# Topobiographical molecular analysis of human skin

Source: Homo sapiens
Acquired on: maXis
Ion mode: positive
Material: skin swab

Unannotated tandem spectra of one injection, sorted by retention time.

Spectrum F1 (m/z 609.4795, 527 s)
607.975 <18>
607.471 <23>
606.972 <100>
606.464 <32>
600.431 <11>
598.955 <12>
598.455 <17>
597.947 <22>
269.720 <14>
115.110 <16>

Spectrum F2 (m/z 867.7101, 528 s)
785.581 <44>
783.584 <36>
371.241 <47>
308.247 <45>
289.236 <41>
231.196 <57>
175.129 <59>
173.155 <100>
117.090 <38>
115.112 <87>

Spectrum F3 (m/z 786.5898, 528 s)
785.078 <8>
784.576 <31>
784.073 <67>
783.572 <100>
783.071 <63>
782.600 <4>
231.193 <4>
214.154 <3>
173.154 <6>
115.113 <6>

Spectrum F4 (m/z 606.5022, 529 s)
600.932 <25>
600.434 <27>
598.957 <39>
598.457 <68>
597.956 <100>
298.738 <21>
231.194 <23>
173.153 <53>
117.090 <23>
115.111 <20>

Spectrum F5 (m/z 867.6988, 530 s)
786.050 <33>
291.212 <30>
289.238 <30>
233.173 <57>
231.194 <53>
175.132 <33>
173.154 <100>
117.089 <36>
115.113 <38>
101.095 <27>

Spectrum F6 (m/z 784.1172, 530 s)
782.598 <9>
782.099 <26>
781.598 <52>
781.097 <100>
780.594 <70>
233.175 <6>
231.196 <6>
173.153 <20>
117.091 <8>
115.112 <14>

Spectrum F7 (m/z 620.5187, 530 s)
617.939 <76>
617.438 <100>
616.926 <53>
612.458 <51>
611.966 <55>
348.289 <45>
298.749 <36>
231.194 <43>
173.153 <44>
108.082 <37>

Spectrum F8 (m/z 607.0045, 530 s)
600.937 <11>
600.432 <23>
598.958 <24>
598.457 <58>
597.955 <100>
269.720 <16>
233.175 <12>
173.153 <44>
117.091 <25>
115.112 <27>

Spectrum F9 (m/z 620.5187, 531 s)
618.428 <38>
617.938 <45>
617.437 <100>
616.934 <39>
612.473 <54>
611.972 <100>
609.416 <44>
233.176 <39>
173.152 <56>
115.113 <37>

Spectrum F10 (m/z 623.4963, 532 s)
621.992 <21>
621.485 <64>
620.984 <100>
620.483 <80>
620.415 <11>
619.914 <17>
612.970 <10>
611.975 <12>
231.200 <8>
115.111 <8>

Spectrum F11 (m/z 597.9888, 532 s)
327.762 <26>
298.740 <41>
289.237 <23>
269.721 <60>
233.174 <30>
231.196 <54>
214.156 <27>
173.154 <100>
117.090 <22>
115.112 <39>

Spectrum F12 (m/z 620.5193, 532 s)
618.944 <31>
617.930 <100>
617.434 <65>
613.486 <31>
612.472 <64>
611.969 <48>
598.460 <35>
231.197 <50>
173.153 <77>
117.090 <29>

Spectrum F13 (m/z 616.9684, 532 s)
613.438 <43>
612.474 <55>
611.974 <100>
609.422 <78>
608.919 <75>
608.420 <52>
174.152 <30>
173.151 <35>
117.091 <49>
115.114 <39>

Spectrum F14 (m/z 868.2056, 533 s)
786.550 <47>
786.053 <53>
429.281 <52>
424.313 <45>
350.261 <34>
233.174 <39>
231.193 <53>
173.153 <100>
117.093 <62>
115.112 <60>

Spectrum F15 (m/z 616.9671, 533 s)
613.428 <51>
612.487 <29>
612.449 <31>
611.973 <100>
608.420 <45>
598.462 <28>
597.957 <30>
231.201 <34>
173.151 <38>
117.090 <29>

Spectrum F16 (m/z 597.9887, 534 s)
327.761 <19>
298.740 <29>
289.237 <13>
272.197 <14>
269.719 <31>
233.175 <13>
231.195 <42>
173.154 <100>
117.091 <12>
115.111 <32>

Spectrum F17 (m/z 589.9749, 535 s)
407.302 <27>
349.259 <27>
291.216 <50>
234.176 <22>
233.175 <54>
231.198 <45>
175.133 <44>
173.154 <100>
117.090 <60>
115.111 <42>

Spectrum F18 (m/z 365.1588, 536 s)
243.101 <65>
158.969 <100>
141.111 <95>
111.986 <95>

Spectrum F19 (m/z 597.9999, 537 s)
347.282 <24>
269.718 <30>
243.176 <22>
233.174 <53>
231.196 <88>
214.155 <44>
175.132 <48>
173.153 <100>
116.115 <23>
115.111 <59>

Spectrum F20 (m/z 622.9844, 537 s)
620.987 <100>
620.919 <7>
620.486 <70>
620.406 <11>
619.419 <8>
617.805 <7>
612.464 <9>
611.970 <15>
231.200 <7>
115.109 <9>

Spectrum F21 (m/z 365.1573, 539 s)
243.106 <100>
226.958 <57>
129.987 <66>

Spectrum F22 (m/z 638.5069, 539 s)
636.991 <32>
636.494 <74>
635.990 <97>
635.488 <100>
628.469 <20>
627.963 <19>
626.977 <34>
356.790 <22>
231.192 <22>
173.151 <19>

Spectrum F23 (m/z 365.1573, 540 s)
326.845 <45>
158.964 <48>
107.966 <100>

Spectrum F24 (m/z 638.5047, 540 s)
636.991 <19>
636.490 <36>
635.989 <85>
635.488 <100>
629.958 <8>
629.456 <9>
627.478 <20>
626.976 <18>
173.151 <15>
115.111 <8>

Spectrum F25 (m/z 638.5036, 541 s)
636.993 <11>
636.494 <49>
635.993 <99>
635.490 <100>
627.981 <10>
627.478 <24>
626.976 <16>
231.194 <9>
173.153 <15>
117.091 <8>

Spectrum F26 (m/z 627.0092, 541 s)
625.446 <44>
619.450 <50>
327.760 <51>
298.736 <100>
269.717 <49>
241.200 <44>
234.180 <45>
231.192 <93>
173.155 <92>
115.114 <52>

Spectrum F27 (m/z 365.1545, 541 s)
241.248 <87>
128.072 <100>
117.069 <96>

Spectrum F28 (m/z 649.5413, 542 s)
647.455 <59>
646.959 <60>
646.461 <100>
645.952 <71>
581.284 <32>
337.101 <48>
251.196 <28>
173.157 <31>
158.969 <31>
117.093 <33>

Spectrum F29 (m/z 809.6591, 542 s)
767.232 <46>
752.538 <44>
649.487 <46>
640.948 <41>
177.119 <42>
174.160 <47>
174.139 <41>
173.153 <64>
117.089 <51>
115.111 <100>

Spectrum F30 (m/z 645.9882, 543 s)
642.956 <58>
642.446 <87>
641.495 <62>
641.455 <58>
640.995 <92>
637.938 <58>
637.442 <60>
175.132 <57>
173.155 <100>
115.109 <85>

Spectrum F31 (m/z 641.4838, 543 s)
639.967 <7>
639.471 <19>
638.970 <44>
638.469 <100>
637.967 <90>
629.957 <7>
629.452 <7>
272.197 <4>
173.153 <9>
115.111 <3>

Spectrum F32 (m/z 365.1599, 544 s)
243.094 <76>
233.155 <84>
227.189 <76>
196.088 <84>
139.912 <100>
109.973 <76>
107.960 <76>

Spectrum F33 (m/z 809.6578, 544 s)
808.008 <48>
640.943 <59>
640.433 <56>
389.305 <38>
371.241 <49>
337.853 <44>
277.931 <43>
173.151 <89>
117.091 <63>
115.111 <100>

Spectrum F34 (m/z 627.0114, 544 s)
356.778 <22>
327.762 <24>
299.241 <23>
298.740 <44>
269.720 <36>
243.175 <24>
231.196 <52>
173.153 <100>
117.090 <23>
115.112 <61>

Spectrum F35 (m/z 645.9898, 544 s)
642.948 <34>
642.455 <100>
641.945 <46>
641.500 <35>
640.993 <83>
637.935 <35>
637.440 <44>
626.974 <32>
173.153 <88>
117.090 <43>

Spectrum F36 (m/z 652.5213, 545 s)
651.008 <16>
650.508 <33>
650.006 <98>
649.505 <100>
649.442 <7>
648.932 <10>
641.491 <6>
640.990 <7>
173.153 <7>
115.110 <5>

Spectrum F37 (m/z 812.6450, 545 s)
811.113 <39>
810.622 <42>
810.114 <64>
809.615 <100>
175.131 <13>
174.157 <14>
117.089 <14>
116.116 <12>
115.112 <13>
107.966 <11>

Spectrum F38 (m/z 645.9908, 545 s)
642.449 <100>
641.949 <63>
641.494 <29>
640.990 <65>
638.443 <34>
637.935 <63>
637.438 <47>
231.195 <44>
173.153 <68>
115.113 <37>

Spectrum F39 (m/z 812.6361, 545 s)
811.117 <17>
810.617 <47>
810.115 <98>
809.613 <100>
640.446 <9>
231.196 <12>
175.131 <13>
173.154 <30>
117.090 <21>
115.112 <19>

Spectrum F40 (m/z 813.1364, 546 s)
811.583 <9>
811.115 <26>
810.617 <56>
810.115 <100>
809.614 <56>
640.441 <11>
233.174 <9>
173.154 <14>
117.091 <12>
115.112 <11>

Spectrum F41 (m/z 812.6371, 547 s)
811.120 <33>
810.616 <59>
810.117 <100>
809.616 <87>
640.433 <6>
291.216 <5>
270.219 <4>
231.195 <5>
173.153 <16>
115.111 <10>

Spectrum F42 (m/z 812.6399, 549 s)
811.113 <18>
810.615 <65>
810.115 <100>
809.614 <72>
429.285 <5>
175.135 <5>
173.153 <18>
117.090 <8>
115.111 <9>
115.076 <5>

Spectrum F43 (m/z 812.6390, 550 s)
811.123 <17>
810.620 <48>
810.120 <100>
809.616 <85>
801.099 <4>
429.280 <2>
175.131 <3>
173.153 <11>
117.091 <4>
115.111 <4>

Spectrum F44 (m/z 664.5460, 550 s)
662.503 <66>
659.481 <60>
656.010 <100>
420.970 <40>
354.094 <38>
269.713 <40>
244.184 <44>
233.178 <62>
175.131 <54>
173.153 <43>

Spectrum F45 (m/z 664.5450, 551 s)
659.482 <49>
658.810 <47>
658.476 <47>
657.145 <54>
655.996 <100>
233.172 <77>
175.133 <62>
173.152 <83>
117.089 <77>
115.111 <60>

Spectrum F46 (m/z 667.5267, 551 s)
666.015 <21>
665.514 <51>
665.008 <84>
664.513 <100>
657.015 <11>
656.507 <26>
231.194 <14>
175.134 <11>
117.091 <11>
115.110 <12>

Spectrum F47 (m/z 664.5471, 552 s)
662.494 <36>
658.978 <45>
658.473 <27>
656.996 <36>
656.499 <61>
655.998 <100>
231.197 <28>
173.153 <45>
117.091 <51>
115.112 <36>

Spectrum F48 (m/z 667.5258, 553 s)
666.015 <12>
665.515 <39>
665.012 <100>
664.512 <83>
656.502 <6>
655.995 <13>
233.175 <6>
173.153 <10>
117.090 <8>
115.111 <6>

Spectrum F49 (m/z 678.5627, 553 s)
675.984 <73>
675.475 <60>
674.974 <100>
495.267 <42>
367.145 <54>
366.135 <51>
365.139 <100>
338.108 <76>
337.101 <78>
115.073 <63>

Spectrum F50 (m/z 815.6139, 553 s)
814.104 <9>
813.600 <27>
813.283 <3>
813.098 <54>
812.596 <100>
812.095 <63>
811.617 <5>
427.309 <3>
173.152 <9>
117.089 <3>

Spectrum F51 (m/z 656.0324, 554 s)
356.782 <24>
327.760 <30>
272.195 <27>
270.220 <38>
269.719 <32>
233.175 <29>
231.197 <68>
174.155 <26>
173.154 <100>
115.111 <55>

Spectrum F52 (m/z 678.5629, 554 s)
676.491 <42>
675.977 <55>
675.477 <24>
674.980 <48>
670.511 <28>
667.471 <25>
365.134 <100>
337.101 <37>
249.146 <19>
174.152 <18>

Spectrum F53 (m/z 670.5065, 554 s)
668.992 <6>
668.495 <18>
667.992 <43>
667.491 <91>
666.991 <100>
658.975 <5>
658.473 <6>
243.178 <3>
214.156 <5>
173.153 <9>

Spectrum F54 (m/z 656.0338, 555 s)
301.218 <21>
298.740 <41>
269.719 <62>
243.177 <26>
233.174 <24>
231.196 <47>
174.156 <24>
173.154 <100>
117.091 <49>
115.112 <48>

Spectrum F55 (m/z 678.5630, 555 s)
676.993 <24>
676.486 <30>
675.980 <56>
675.476 <100>
674.973 <91>
670.004 <40>
366.146 <23>
365.134 <42>
117.087 <25>
115.111 <24>

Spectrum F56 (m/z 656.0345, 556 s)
357.284 <23>
327.764 <34>
298.740 <37>
289.235 <29>
269.720 <73>
233.174 <24>
231.195 <45>
173.154 <100>
117.091 <29>
115.112 <32>

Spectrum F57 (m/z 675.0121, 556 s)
672.014 <29>
671.468 <100>
671.016 <26>
670.976 <83>
670.011 <39>
656.496 <38>
365.131 <34>
173.152 <35>
118.095 <25>
115.111 <35>

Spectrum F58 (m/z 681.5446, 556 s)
680.029 <24>
679.529 <38>
679.028 <80>
678.526 <100>
677.956 <11>
670.011 <6>
366.135 <5>
365.135 <6>
173.154 <7>
115.112 <6>

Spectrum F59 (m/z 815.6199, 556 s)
814.102 <6>
813.597 <23>
813.096 <48>
812.595 <100>
812.094 <52>
811.625 <3>
231.195 <3>
173.154 <9>
117.090 <4>
115.112 <2>

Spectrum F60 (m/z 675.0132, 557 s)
672.526 <35>
671.977 <38>
671.471 <87>
670.971 <100>
670.016 <76>
667.471 <51>
666.973 <40>
173.153 <78>
117.092 <41>
115.111 <51>
